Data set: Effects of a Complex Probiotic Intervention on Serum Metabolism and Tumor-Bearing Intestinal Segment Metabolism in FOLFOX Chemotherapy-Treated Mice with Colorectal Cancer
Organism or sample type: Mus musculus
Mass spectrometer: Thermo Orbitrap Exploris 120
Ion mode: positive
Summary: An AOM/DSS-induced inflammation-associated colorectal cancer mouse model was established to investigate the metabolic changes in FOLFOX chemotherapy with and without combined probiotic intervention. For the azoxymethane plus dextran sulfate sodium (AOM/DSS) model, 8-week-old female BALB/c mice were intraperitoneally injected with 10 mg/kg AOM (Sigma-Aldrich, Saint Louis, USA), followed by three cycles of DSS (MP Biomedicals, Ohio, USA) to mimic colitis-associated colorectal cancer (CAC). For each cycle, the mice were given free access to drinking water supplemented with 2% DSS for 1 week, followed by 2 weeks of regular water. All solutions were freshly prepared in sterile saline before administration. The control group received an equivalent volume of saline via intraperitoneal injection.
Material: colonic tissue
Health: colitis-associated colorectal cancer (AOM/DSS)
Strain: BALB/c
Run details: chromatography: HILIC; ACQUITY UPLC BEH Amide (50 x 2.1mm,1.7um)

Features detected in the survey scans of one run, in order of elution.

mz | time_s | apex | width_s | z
312.217 | 116 | 6.1e5 | 3 | -
802.375 | 116 | 4.3e5 | 3 | -
267.134 | 116 | 2.1e6 | 4 | 1
532.279 | 116 | 1.9e6 | 3 | -
516.306 | 116 | 1.8e6 | 4 | 1
520.281 | 116 | 1.8e6 | 5 | 1
949.620 | 116 | 1.2e6 | 3 | 1
430.352 | 116 | 1.1e6 | 3 | -
492.307 | 116 | 5.0e5 | 3 | -
566.430 | 116 | 4.9e5 | 3 | -
502.290 | 117 | 1.8e6 | 4 | -
485.235 | 117 | 1.3e6 | 3 | -
120.102 | 117 | 1.0e6 | 17 | -
377.145 | 117 | 8.6e5 | 4 | -
518.266 | 117 | 8.1e5 | 5 | -
188.128 | 117 | 6.4e5 | 7 | -
116.107 | 117 | 5.3e5 | 3 | -
90.055 | 117 | 4.9e5 | 39 | -
428.336 | 117 | 4.9e5 | 3 | -
153.040 | 117 | 4.2e5 | 3 | -
130.159 | 117 | 4.2e5 | 63 | -
811.667 | 117 | 2.2e5 | 3 | -
313.098 | 117 | 2.1e5 | 4 | -
275.186 | 118 | 1.4e6 | 3 | -
528.342 | 118 | 1.3e6 | 3 | -
349.096 | 118 | 1.1e6 | 3 | -
170.117 | 118 | 9.7e5 | 5 | -
512.371 | 118 | 8.5e5 | 3 | -
285.083 | 118 | 8.3e5 | 4 | -
962.665 | 118 | 8.3e5 | 3 | -
544.315 | 118 | 7.9e5 | 5 | -
332.096 | 118 | 7.9e5 | 9 | -
438.319 | 118 | 6.3e5 | 5 | -
516.341 | 118 | 5.1e5 | 3 | -
120.590 | 118 | 4.9e5 | 3 | -
138.055 | 118 | 4.9e5 | 3 | -
210.110 | 118 | 2.9e5 | 7 | -
628.382 | 118 | 2.1e5 | 6 | -
734.410 | 118 | 2.8e6 | 4 | 1
492.249 | 118 | 2.4e6 | 3 | -
907.576 | 118 | 1.7e6 | 3 | -
919.612 | 118 | 1.7e6 | 3 | -
490.291 | 118 | 1.4e6 | 3 | 1
540.413 | 118 | 1.1e6 | 3 | -
736.424 | 118 | 1.1e6 | 3 | -
560.337 | 118 | 1.0e6 | 3 | -
744.357 | 118 | 7.1e5 | 3 | -
313.273 | 118 | 6.3e5 | 3 | -
624.460 | 118 | 5.6e5 | 3 | -
540.364 | 118 | 4.6e5 | 3 | -
158.012 | 118 | 3.1e5 | 8 | -
183.061 | 118 | 2.7e5 | 7 | -
746.605 | 118 | 2.7e5 | 6 | -
432.208 | 118 | 2.1e5 | 3 | -
808.584 | 118 | 2.1e5 | 5 | -
526.431 | 118 | 2.1e5 | 10 | -
518.300 | 119 | 2.5e6 | 3 | 1
490.327 | 119 | 2.4e6 | 3 | 1
584.370 | 119 | 2.3e6 | 3 | 1
506.302 | 119 | 1.5e6 | 3 | 1
124.039 | 119 | 1.3e6 | 3 | -
380.131 | 119 | 5.9e5 | 12 | -
474.259 | 119 | 4.8e5 | 3 | -
199.999 | 119 | 4.2e5 | 8 | -
756.391 | 119 | 3.8e5 | 3 | -
490.233 | 119 | 3.6e5 | 3 | -
379.296 | 119 | 3.3e5 | 3 | -
788.614 | 119 | 3.0e5 | 5 | -
448.318 | 119 | 2.7e5 | 3 | -
231.058 | 119 | 2.2e5 | 6 | -
762.592 | 119 | 2.0e5 | 7 | -
371.204 | 119 | 2.0e5 | 9 | -
402.321 | 120 | 1.6e6 | 3 | 1
288.217 | 120 | 9.1e5 | 3 | -
470.165 | 120 | 3.7e5 | 4 | -
357.188 | 120 | 3.0e5 | 9 | -
319.161 | 120 | 2.8e5 | 3 | -
171.055 | 120 | 2.6e5 | 15 | -
478.270 | 120 | 2.0e6 | 3 | 1
708.394 | 120 | 1.3e6 | 4 | 1
289.150 | 120 | 8.9e5 | 3 | -
357.117 | 120 | 5.7e5 | 4 | -
422.303 | 120 | 5.0e5 | 3 | -
730.376 | 120 | 4.0e5 | 3 | -
341.143 | 120 | 3.8e5 | 4 | -
212.054 | 120 | 2.5e5 | 3 | -
476.311 | 121 | 2.7e6 | 3 | 1
127.098 | 121 | 1.7e6 | 4 | -
492.285 | 121 | 1.5e6 | 3 | 1
196.080 | 121 | 4.9e5 | 4 | -
426.261 | 121 | 4.7e5 | 3 | -
500.251 | 121 | 4.2e5 | 3 | -
404.142 | 121 | 4.0e5 | 12 | -
554.418 | 121 | 3.6e5 | 3 | -
484.277 | 121 | 3.4e5 | 3 | -
552.401 | 121 | 3.2e5 | 7 | -
460.280 | 121 | 3.0e5 | 5 | -
512.335 | 121 | 2.3e5 | 3 | -
672.409 | 121 | 2.3e5 | 14 | -
169.076 | 121 | 2.3e5 | 16 | -
